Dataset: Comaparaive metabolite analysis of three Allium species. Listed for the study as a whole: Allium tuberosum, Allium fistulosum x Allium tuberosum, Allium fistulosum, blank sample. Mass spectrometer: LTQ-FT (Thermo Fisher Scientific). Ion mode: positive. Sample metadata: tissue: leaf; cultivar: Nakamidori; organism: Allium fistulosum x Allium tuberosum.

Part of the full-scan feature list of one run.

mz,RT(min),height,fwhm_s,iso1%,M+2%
523.064,18.58,1.6e4,22,-,-
251.088,18.61,1.7e4,15,-,-
542.147,18.67,4.8e4,13,-,-
142.097,18.67,4.3e4,17,-,-
387.092,18.67,3.1e4,22,-,-
195.088,18.73,2.5e4,28,-,-
482.038,18.73,1.9e4,13,-,-
224.186,18.73,1.6e4,32,-,-
445.182,18.76,4.7e4,13,-,-
697.161,18.76,4.7e4,10,-,-
540.613,18.76,2.6e4,19,-,-
554.175,18.76,2.6e4,48,-,-
249.206,18.79,3.5e4,12,-,-
378.039,18.79,3.4e4,16,-,-
470.109,18.85,1.1e5,9,-,-
796.192,18.85,8.1e4,12,-,-
786.281,18.87,6.3e4,9,-,-
376.031,18.87,2.6e4,27,-,-
766.198,18.87,2.1e4,14,-,-
906.302,18.90,1.0e5,7,-,-
826.238,18.90,9.8e4,11,-,-
948.728,18.90,8.5e4,6,-,-
813.103,18.90,8.5e4,9,-,-
761.164,18.90,7.9e4,6,-,-
628.294,18.90,6.7e4,6,-,-
480.020,18.90,5.8e4,6,-,-
376.042,18.90,3.8e4,27,-,-
235.178,18.90,2.8e4,22,-,-
846.302,18.92,1.1e5,9,-,-
390.122,18.92,8.8e4,9,-,-
759.215,18.92,6.2e4,7,-,-
811.921,18.92,4.5e4,27,-,-
381.036,18.92,3.3e4,65,-,-
142.097,18.95,5.3e4,31,-,-
810.902,18.95,4.9e4,37,-,-
610.265,18.95,2.2e4,7,-,-
736.140,18.95,2.2e4,9,-,-
728.273,18.97,8.0e4,9,-,-
652.185,19.00,8.0e4,8,-,-
695.391,19.00,6.7e4,6,-,-
